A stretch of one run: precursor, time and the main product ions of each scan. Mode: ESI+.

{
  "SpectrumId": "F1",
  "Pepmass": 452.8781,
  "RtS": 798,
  "peaks": [[172.1856,8],[309.1301,5],[310.3484,10],[312.3674,100],[314.3892,2],[325.1134,2],[411.1524,6],[413.3299,3],[433.2495,8],[434.2970,5],[435.2181,5],[435.8287,2],[436.3504,2]]
}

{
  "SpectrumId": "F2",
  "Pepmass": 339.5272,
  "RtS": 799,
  "peaks": [[112.9281,4],[121.0811,5],[139.1486,5],[143.0961,4],[149.1018,7],[163.0919,6],[170.9920,7],[177.1554,3],[185.0840,5],[199.1925,12],[207.1440,7],[213.0234,5],[216.0850,4],[223.0531,4],[227.0925,8],[237.2071,5],[241.1013,9],[250.2094,3],[255.1751,9],[269.1678,8],[279.1993,4],[289.3409,3],[290.2486,4],[296.2094,7],[303.3083,41],[304.1561,4],[321.3173,100],[322.2499,17],[323.2237,4],[323.9281,5],[327.0529,5]]
}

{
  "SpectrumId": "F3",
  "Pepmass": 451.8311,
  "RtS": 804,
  "peaks": [[163.9906,7],[172.1536,6],[186.0588,3],[187.1469,5],[215.1468,5],[219.2420,13],[221.0530,4],[238.9290,5],[241.1715,3],[256.9691,3],[275.3343,3],[310.3525,5],[311.3655,3],[312.3354,100],[313.3605,23],[322.1780,4],[328.0531,6],[337.1155,4],[344.3341,3],[371.1781,4],[378.2603,8],[384.1781,5],[391.2094,3],[392.2317,4],[405.2527,15],[406.2116,6],[408.3656,4],[411.1242,6],[420.3586,4],[424.4199,4],[432.2279,5],[433.2285,56],[434.2199,22],[434.4518,3],[435.2230,10],[442.0476,6]]
}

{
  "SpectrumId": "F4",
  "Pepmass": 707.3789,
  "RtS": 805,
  "peaks": [[232.0617,13],[253.7738,22],[295.2721,19],[377.2490,13],[379.1756,20],[391.0225,13],[393.0705,24],[409.2050,18],[467.2736,14],[483.2998,14],[511.2816,22],[523.2312,22],[531.3550,25],[551.2516,16],[571.3007,16],[619.3375,13],[623.3776,22],[624.2961,20],[632.3442,28],[633.5552,29],[642.3234,19],[652.3409,19],[669.4378,100],[670.4471,30],[671.4382,33],[673.3745,35],[674.3602,14],[686.9301,16],[687.4814,27],[688.5323,31],[689.4500,19],[690.4097,17],[696.4985,20],[697.4286,22],[701.4271,17],[705.5494,27]]
}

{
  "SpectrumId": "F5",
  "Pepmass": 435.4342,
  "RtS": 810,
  "peaks": [[134.9947,24],[152.0525,17],[173.9906,27],[184.1151,37],[187.1155,16],[201.1467,27],[226.9902,17],[238.0527,28],[239.0444,68],[255.8031,35],[292.1408,46],[304.2717,25],[309.2404,16],[312.3035,41],[320.2512,15],[345.1469,33],[352.8655,67],[356.6779,17],[378.2104,24],[381.2403,18],[389.1163,19],[389.3418,16],[391.1152,15],[392.1784,43],[393.0846,16],[398.9905,24],[399.4294,32],[400.1501,71],[404.1901,19],[408.7604,19],[412.3735,50],[416.3030,41],[417.2215,44],[417.4406,15],[418.2784,100],[433.4590,22]]
}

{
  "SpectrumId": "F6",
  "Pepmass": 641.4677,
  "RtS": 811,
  "peaks": [[188.0923,11],[297.2111,13],[307.1400,11],[323.0535,10],[331.1793,13],[340.2000,10],[347.2101,12],[350.1807,10],[361.2044,18],[362.1166,10],[363.0076,15],[389.2369,14],[438.7718,14],[467.2751,12],[468.4972,10],[479.2684,10],[480.3951,17],[495.8032,20],[505.2549,18],[505.7298,36],[515.0759,19],[551.1154,10],[581.2981,20],[593.3707,10],[597.8818,10],[607.3613,14],[612.2186,22],[622.3621,12],[623.2469,25],[623.4041,11],[624.3282,44],[627.4599,10],[630.2961,18],[630.8791,100],[631.2958,30],[632.5259,9]]
}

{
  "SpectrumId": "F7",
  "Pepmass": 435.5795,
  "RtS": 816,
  "peaks": [[142.1781,9],[178.0299,14],[194.2094,8],[206.0315,7],[224.9796,9],[235.0221,14],[285.1356,8],[291.2279,17],[294.2878,12],[297.1507,8],[303.1164,11],[309.2486,7],[311.0540,11],[322.1448,16],[323.2093,11],[324.9908,9],[325.2332,7],[360.3398,17],[367.1416,17],[374.2779,7],[375.2319,26],[377.2560,18],[384.8344,7],[386.2733,8],[387.6992,10],[389.2719,13],[391.1783,13],[391.8040,10],[393.2036,7],[399.2545,13],[400.2986,10],[405.0540,10],[416.2606,31],[417.3180,35],[418.3542,100],[426.2341,21]]
}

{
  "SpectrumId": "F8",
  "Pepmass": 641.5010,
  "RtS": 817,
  "peaks": [[297.3010,13],[307.1224,100],[318.2213,7],[324.3094,13],[339.2157,9],[341.1886,8],[363.1598,19],[384.3956,10],[385.3482,7],[386.3318,23],[393.2064,10],[465.3258,9],[479.2973,84],[480.2890,20],[482.2686,10],[493.3339,13],[494.3002,10],[513.2495,9],[548.6783,9],[567.3539,7],[596.3757,11],[597.2742,10],[603.4059,12],[604.3994,8],[606.4432,9],[611.2355,8],[621.2672,14],[621.5048,14],[622.2584,16],[622.6768,10],[623.3351,17],[624.3492,26],[625.3551,12],[630.8779,23],[637.4310,8],[639.3604,17]]
}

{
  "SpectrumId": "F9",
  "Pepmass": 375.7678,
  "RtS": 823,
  "peaks": [[157.1106,9],[159.1572,4],[181.0877,2],[193.1717,2],[195.1131,10],[197.1159,4],[207.0817,6],[209.1303,17],[210.1062,5],[211.1657,8],[221.1615,5],[222.1378,3],[223.1243,24],[224.1276,4],[225.1860,3],[234.1388,4],[235.1638,12],[236.1843,3],[237.2299,3],[248.2109,2],[249.1649,100],[250.1712,42],[251.1622,80],[252.1691,16],[263.1668,10],[264.2169,3],[277.1594,22],[278.1252,6],[291.1496,11],[292.1237,4],[305.1967,11],[306.0664,3],[319.1913,2]]
}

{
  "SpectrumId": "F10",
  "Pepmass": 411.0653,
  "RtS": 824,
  "peaks": [[163.1581,6],[199.1258,5],[209.1055,5],[211.0833,5],[223.1101,7],[227.1003,9],[229.1232,7],[231.1622,6],[239.1479,9],[241.1384,7],[245.1412,7],[247.1089,7],[267.1370,19],[269.1908,9],[279.1899,6],[283.1697,7],[284.1621,9],[285.1526,15],[286.1606,5],[287.1635,7],[307.1892,6],[309.2239,5],[311.1337,5],[321.2038,10],[322.1939,6],[325.1315,5],[339.1726,16],[363.3453,8],[373.2727,28],[374.2551,10],[375.3010,5],[381.3307,7],[391.2653,100],[392.2496,19],[393.2752,18],[394.2635,6]]
}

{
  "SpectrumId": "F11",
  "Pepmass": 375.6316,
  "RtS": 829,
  "peaks": [[155.0303,5],[157.0521,6],[159.1534,3],[181.1412,4],[183.1165,4],[185.1120,4],[195.0969,7],[197.0712,4],[199.1674,4],[207.1165,5],[209.1086,12],[210.1169,3],[211.1265,10],[213.1055,3],[223.0862,29],[224.1876,4],[234.1280,7],[235.1862,9],[236.0937,4],[237.0564,3],[249.1286,100],[250.1192,31],[251.1674,78],[252.1570,18],[263.1301,10],[264.1376,4],[277.1146,16],[278.2705,7],[283.2579,3],[291.1340,12],[291.3602,3],[305.2164,12],[306.1312,5],[319.1573,3],[333.1964,2],[347.2746,3]]
}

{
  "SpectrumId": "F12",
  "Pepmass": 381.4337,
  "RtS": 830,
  "peaks": [[121.1135,16],[171.1151,25],[177.0216,25],[184.9063,48],[186.9906,32],[195.0844,33],[197.1156,64],[201.1156,68],[204.1471,18],[210.9989,44],[217.1155,36],[229.1323,52],[233.0639,18],[239.1782,46],[255.0685,73],[258.2093,68],[267.3030,48],[269.1152,20],[283.1777,25],[284.1465,24],[287.0530,18],[298.1467,26],[307.2093,49],[311.1870,41],[314.2720,63],[323.3247,55],[325.2011,36],[336.9905,37],[339.1015,100],[353.3857,69],[354.1161,26],[361.2084,15],[361.3985,42],[363.1624,79],[363.3100,25],[364.2058,73]]
}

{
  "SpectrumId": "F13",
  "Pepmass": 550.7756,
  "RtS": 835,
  "peaks": [[282.2681,6],[294.2556,100],[295.2471,16],[300.2466,19],[301.2643,4],[514.4083,2],[532.4375,9],[533.5967,3]]
}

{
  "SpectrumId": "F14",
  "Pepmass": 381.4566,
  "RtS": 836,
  "peaks": [[127.8646,8],[149.1670,10],[165.0532,6],[170.1636,7],[172.9278,7],[173.9953,8],[177.1810,9],[185.1115,15],[187.0855,5],[189.2234,11],[191.1466,9],[201.2410,9],[213.1564,18],[225.1138,6],[229.0770,6],[232.9361,7],[235.1466,6],[255.2712,6],[259.2094,13],[266.9800,6],[281.1587,11],[283.1842,9],[293.2224,8],[294.1881,12],[297.1700,8],[299.0341,7],[307.3812,6],[310.2399,9],[322.2061,11],[334.3396,7],[336.2889,11],[338.1155,6],[339.1190,31],[353.2095,7],[362.0218,7],[363.2542,100]]
}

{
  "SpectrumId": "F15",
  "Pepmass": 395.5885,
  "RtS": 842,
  "peaks": [[185.0963,3],[199.1244,7],[201.1732,4],[211.1620,6],[213.1337,5],[223.1579,4],[227.1207,5],[237.1285,6],[241.1697,9],[251.1504,32],[252.1611,8],[253.1975,7],[254.1722,3],[265.2085,5],[267.1751,4],[268.1903,8],[269.1886,45],[270.1549,6],[271.1878,9],[279.2209,4],[283.1917,9],[293.2012,44],[294.1846,5],[297.1841,7],[307.2367,21],[308.1717,4],[311.2080,100],[312.1954,22],[321.2373,4],[325.2521,17],[335.2601,12],[336.3010,3],[337.3051,6],[375.2847,4],[377.2871,95],[378.3052,22]]
}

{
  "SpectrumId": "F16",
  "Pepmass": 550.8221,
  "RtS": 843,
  "peaks": [[254.2404,2],[264.1751,2],[266.0782,3],[282.2927,7],[283.3488,3],[293.0995,2],[294.2481,100],[295.2436,24],[296.2145,3],[300.2199,17],[337.1380,3],[339.2044,5],[392.2093,2],[405.2704,2],[409.4036,3],[417.3169,3],[478.2548,4],[478.8836,3],[491.4130,3],[504.2366,3],[505.3708,5],[514.1619,3],[515.4740,3],[517.3102,2],[520.3800,3],[523.4906,2],[531.3016,4],[531.4959,4],[532.4635,13],[533.4072,39],[534.2103,5],[534.4465,15],[540.3658,2]]
}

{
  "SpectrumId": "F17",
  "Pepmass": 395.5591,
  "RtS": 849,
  "peaks": [[185.1005,7],[195.0732,4],[199.1600,6],[211.1927,5],[213.1241,7],[215.0933,6],[223.2336,6],[225.1110,5],[227.1427,5],[237.0903,6],[241.1193,7],[251.1532,21],[252.1756,5],[253.1516,7],[254.1612,7],[255.1438,8],[267.1592,6],[269.1513,35],[270.1536,11],[271.1663,11],[279.1766,4],[283.2119,10],[285.1992,6],[293.1954,40],[294.1991,10],[295.2734,5],[297.1733,8],[307.2335,23],[311.2025,100],[312.1941,22],[313.2009,4],[325.2670,19],[335.2494,6],[337.2427,5],[377.3064,98],[378.3362,31]]
}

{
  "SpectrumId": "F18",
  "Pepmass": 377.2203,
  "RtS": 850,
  "peaks": [[135.0927,9],[155.0778,10],[157.0706,57],[159.1189,49],[171.0986,84],[183.0491,21],[185.0995,36],[195.1161,29],[197.0915,45],[199.1451,16],[209.0395,10],[210.1055,17],[211.1013,22],[213.0970,11],[223.0738,31],[225.1075,22],[227.1794,8],[237.1532,18],[238.2021,8],[249.1109,43],[250.1224,30],[251.1139,72],[252.1504,28],[253.1596,42],[254.0771,14],[263.1890,9],[269.2206,12],[277.2370,10],[279.2067,10],[283.1750,13],[291.2608,14],[293.1939,100],[294.1568,22],[305.2076,19],[307.1998,17],[319.1806,10]]
}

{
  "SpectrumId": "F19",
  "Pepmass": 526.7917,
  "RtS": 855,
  "peaks": [[270.2582,100],[271.2632,20],[272.2159,3],[282.2827,7],[300.2351,19],[301.2836,5],[508.5491,8]]
}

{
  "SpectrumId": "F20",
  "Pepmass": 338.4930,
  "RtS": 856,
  "peaks": [[106.0779,7],[133.0596,3],[134.0968,100],[135.0722,10],[170.0379,6],[226.1145,5],[252.2726,3],[266.1605,29],[267.1354,52],[268.1442,5],[282.2101,3]]
}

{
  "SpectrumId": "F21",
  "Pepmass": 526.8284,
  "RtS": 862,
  "peaks": [[270.2617,100],[271.2803,17],[272.2600,3],[282.2392,10],[283.2378,3],[300.2545,16],[301.1724,3],[508.3933,6],[509.4743,3]]
}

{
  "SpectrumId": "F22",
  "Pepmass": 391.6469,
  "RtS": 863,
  "peaks": [[113.0021,5],[148.9919,100],[149.9887,7],[166.9892,23],[168.0064,2],[260.0651,5],[260.7091,6],[279.0500,33]]
}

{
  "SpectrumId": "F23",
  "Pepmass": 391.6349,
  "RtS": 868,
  "peaks": [[149.0152,100],[150.0052,10],[155.1199,2],[167.0045,21],[209.1916,2],[260.0304,4],[261.0212,3],[268.1332,7],[278.2278,3],[279.0356,31],[279.7849,2],[374.2165,4],[375.2750,3]]
}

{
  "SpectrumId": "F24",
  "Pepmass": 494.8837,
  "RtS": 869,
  "peaks": [[170.2103,3],[172.1155,4],[173.0909,3],[199.0759,4],[239.0115,8],[242.2969,11],[255.1448,7],[257.1840,5],[258.0607,29],[258.9967,12],[270.3132,100],[271.3013,11],[282.9886,3],[298.3303,15],[321.3546,4],[323.1370,4],[327.2597,3],[341.1029,4],[349.1745,4],[366.3492,6],[368.3351,3],[381.2998,6],[383.3179,10],[395.3558,13],[396.2326,6],[404.4311,3],[434.3660,4],[452.3659,4],[453.2491,4],[457.4600,3],[459.2315,4],[475.1825,11],[476.3422,5],[477.2289,18],[478.3341,8],[479.1555,4]]
}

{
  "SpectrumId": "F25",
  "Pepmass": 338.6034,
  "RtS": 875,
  "peaks": [[107.0807,4],[109.0978,9],[111.1010,7],[121.0900,4],[123.1166,6],[128.0580,3],[135.1340,10],[137.1642,4],[149.1250,13],[151.1370,3],[153.1650,3],[163.0892,6],[165.0918,3],[167.0979,3],[177.1479,6],[184.1508,3],[191.0999,5],[195.1585,5],[198.1592,3],[205.1556,5],[209.1865,4],[212.1855,5],[219.2173,3],[226.1558,6],[233.1516,7],[237.1698,3],[240.1926,5],[247.1958,2],[254.1775,4],[268.1838,6],[282.2828,5],[303.2996,91],[304.2912,21],[320.9345,3],[321.3162,100],[322.2720,19]]
}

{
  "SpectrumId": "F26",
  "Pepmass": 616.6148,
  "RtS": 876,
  "peaks": [[195.0627,18],[282.2026,16],[300.2146,32],[307.3270,15],[309.3698,15],[317.2425,23],[319.3153,15],[320.1672,13],[321.2684,13],[331.0754,17],[335.2582,83],[336.0568,50],[337.1999,17],[338.2123,15],[358.2622,15],[360.3358,100],[395.2147,14],[415.2117,22],[474.2188,16],[491.2413,15],[543.4324,18],[555.4094,15],[557.4813,14],[568.3660,14],[571.2998,16],[577.4062,13],[579.3950,27],[581.4878,13],[585.2391,17],[597.5241,66],[598.3322,36],[599.3555,70],[600.4180,16],[611.3000,73],[611.8120,17],[614.5480,43]]
}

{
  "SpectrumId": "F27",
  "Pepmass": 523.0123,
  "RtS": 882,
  "peaks": [[255.2406,2],[270.3395,95],[271.2793,17],[298.3147,100],[299.2986,10],[300.3029,3],[509.3346,3]]
}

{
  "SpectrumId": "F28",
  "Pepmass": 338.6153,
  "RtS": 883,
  "peaks": [[109.1105,3],[121.1456,8],[125.1443,7],[134.1169,6],[135.1268,12],[136.1156,4],[139.0852,3],[142.1420,5],[149.0465,12],[150.1044,5],[153.0666,9],[163.1113,7],[167.1492,6],[170.1519,3],[177.1268,9],[184.1465,4],[191.1301,5],[198.1220,5],[205.0278,4],[212.2656,5],[219.1755,7],[226.1924,4],[233.2422,5],[237.2324,8],[240.1760,7],[251.2406,4],[254.2090,7],[256.2299,4],[267.1724,8],[268.2476,7],[282.0927,4],[303.3156,99],[304.2573,15],[315.2407,3],[321.2578,100],[322.3055,20]]
}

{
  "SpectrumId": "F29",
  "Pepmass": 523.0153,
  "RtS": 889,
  "peaks": [[255.1985,5],[257.2272,3],[270.2859,100],[298.3305,97],[299.3532,21],[316.6798,2],[339.2718,2],[364.0845,3],[365.0676,4],[393.8672,5],[415.2097,2],[463.4756,4],[464.2540,3],[465.4242,3],[474.2719,2],[477.0842,3],[477.3117,3],[485.2721,2],[490.2943,2],[491.2375,6],[503.3106,3],[504.2978,3],[505.2908,10],[505.6884,2],[506.2220,4],[506.4530,4],[512.5782,2]]
}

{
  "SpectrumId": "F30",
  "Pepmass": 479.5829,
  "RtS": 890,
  "peaks": [[195.0633,10],[197.1006,100],[199.0677,5],[214.1467,9],[223.1782,6],[239.2027,13],[254.1155,5],[269.1328,5],[274.9603,8],[300.2270,6],[306.2013,10],[312.0844,5],[325.1154,5],[328.1000,7],[331.3607,5],[337.1277,9],[359.2461,6],[384.2726,5],[395.2666,5],[397.3969,5],[399.2795,9],[405.1285,9],[406.2739,5],[419.4164,6],[427.2785,6],[432.4562,5],[433.3350,5],[435.4520,7],[445.3534,16],[459.3143,12],[460.2796,19],[461.3012,37],[461.6793,9],[462.3607,23],[463.2963,16],[477.3660,6]]
}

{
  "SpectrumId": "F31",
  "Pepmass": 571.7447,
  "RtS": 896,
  "peaks": [[262.1780,19],[265.0825,26],[275.0532,10],[291.0417,11],[300.2407,10],[308.1789,13],[308.9911,10],[317.0845,13],[319.1067,19],[321.3359,10],[344.1469,10],[360.1155,9],[371.1840,15],[393.3969,13],[402.3657,9],[409.4906,14],[442.1168,19],[457.3325,10],[470.3370,10],[488.2701,19],[499.3659,13],[500.3297,15],[503.2983,19],[513.2454,11],[513.4875,24],[521.8042,12],[534.3351,15],[535.5714,27],[537.3955,100],[538.2092,9],[544.3344,10],[548.7407,10],[552.3937,17],[553.5140,53],[554.3751,34],[555.3599,14]]
}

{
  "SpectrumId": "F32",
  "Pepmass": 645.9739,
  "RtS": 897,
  "peaks": [[291.1332,20],[295.2094,23],[321.2104,23],[330.0218,24],[343.1781,29],[351.1470,20],[375.2452,40],[385.1998,25],[387.1468,19],[393.1155,31],[420.4592,19],[423.3343,20],[433.4552,36],[441.1649,37],[463.2361,34],[475.1726,24],[500.1898,26],[503.2485,25],[532.8661,30],[543.3187,22],[552.8969,22],[564.4108,26],[565.3636,40],[576.2717,19],[585.1781,20],[589.4296,51],[599.8031,22],[601.3838,74],[609.1486,27],[611.1918,38],[613.3665,19],[626.1572,23],[626.4281,24],[627.4619,40],[628.8041,42],[629.3858,100]]
}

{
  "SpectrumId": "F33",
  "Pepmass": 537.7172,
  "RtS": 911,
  "peaks": [[197.1039,11],[213.0458,7],[253.1071,3],[255.1156,100],[256.1396,16],[469.3100,4],[491.4286,2],[493.4214,2],[497.1529,2],[518.3256,4],[521.3554,2]]
}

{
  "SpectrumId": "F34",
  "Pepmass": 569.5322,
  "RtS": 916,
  "peaks": [[213.0799,5],[232.9925,2],[255.1052,36],[256.1208,5],[271.1133,13],[272.1001,3],[300.2932,7],[312.3120,31],[313.1649,100],[314.1227,15]]
}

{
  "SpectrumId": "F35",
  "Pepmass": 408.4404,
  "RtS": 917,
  "peaks": [[184.1011,5],[186.1005,4],[188.0716,5],[226.1638,43],[227.1404,5],[240.1232,27],[241.1270,8],[242.2011,6],[255.1922,8],[268.1627,41],[269.1643,8],[282.1381,5],[284.1992,4],[294.1849,6],[308.2088,9],[309.1305,4],[322.2175,9],[323.1258,5],[335.2139,7],[336.3405,8],[338.2451,6],[349.2950,5],[350.2783,100],[351.2521,29],[352.2851,9],[364.2967,47],[365.2514,13],[366.3041,90],[367.3373,34],[368.2991,5],[378.2501,4],[380.2917,46],[381.2650,10],[390.2817,50],[391.2900,13],[392.2730,5]]
}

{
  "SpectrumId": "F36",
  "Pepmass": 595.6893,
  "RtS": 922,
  "peaks": [[213.0458,5],[255.1226,32],[256.0464,3],[271.1371,19],[272.1183,3],[273.1015,4],[313.1583,100],[314.1658,12],[315.1269,2]]
}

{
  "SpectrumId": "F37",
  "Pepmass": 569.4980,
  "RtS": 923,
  "peaks": [[197.0848,3],[213.1070,4],[255.1363,38],[256.1121,4],[271.1262,14],[273.0531,2],[284.3032,2],[296.1818,2],[300.2634,4],[302.3327,3],[308.1560,3],[311.6786,3],[312.2234,16],[313.1864,100],[314.2077,10],[317.1462,2],[321.3043,3],[339.3061,2],[401.3269,3],[411.3291,3],[425.0846,3],[433.2820,2],[434.2751,2],[455.1786,2],[492.1477,2],[494.2267,4],[526.4236,2],[527.3878,2],[535.3355,9],[550.4026,3],[551.4990,3],[553.3158,4]]
}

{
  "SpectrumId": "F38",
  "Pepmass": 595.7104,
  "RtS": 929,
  "peaks": [[213.1095,3],[255.1200,32],[256.0944,4],[271.1312,22],[272.0519,3],[313.1635,100],[314.1503,15],[579.3354,2]]
}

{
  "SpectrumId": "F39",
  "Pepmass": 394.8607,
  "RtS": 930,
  "peaks": [[134.1096,100],[135.1098,9],[252.1882,3],[282.2033,7],[308.1686,3],[322.2248,26],[323.2182,39],[324.2483,7]]
}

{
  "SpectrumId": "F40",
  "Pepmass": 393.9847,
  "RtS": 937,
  "peaks": [[134.0887,13],[181.0696,3],[197.1973,2],[199.0938,7],[211.1201,8],[213.1101,3],[225.1059,4],[226.1447,2],[227.1505,3],[249.1303,3],[251.1363,5],[253.1513,2],[265.2411,4],[267.1795,24],[268.1219,100],[269.1285,38],[270.1354,4],[283.2053,7],[309.1673,6],[322.1943,3],[323.2250,5],[335.2701,13],[336.2050,3],[375.1721,3],[376.3080,2]]
}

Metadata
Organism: Fungi
MS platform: amaZon X
Study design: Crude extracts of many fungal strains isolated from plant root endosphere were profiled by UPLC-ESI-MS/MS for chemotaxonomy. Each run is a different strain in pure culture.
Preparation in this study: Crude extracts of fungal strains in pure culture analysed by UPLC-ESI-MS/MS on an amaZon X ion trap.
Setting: root endosphere isolate
Material: crude extract of pure fungal culture
Method: UPLC-ESI-MS/MS, amaZon X
Title: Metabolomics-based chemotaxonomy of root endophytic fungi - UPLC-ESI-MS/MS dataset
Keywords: Endophytes, Fungi
Repository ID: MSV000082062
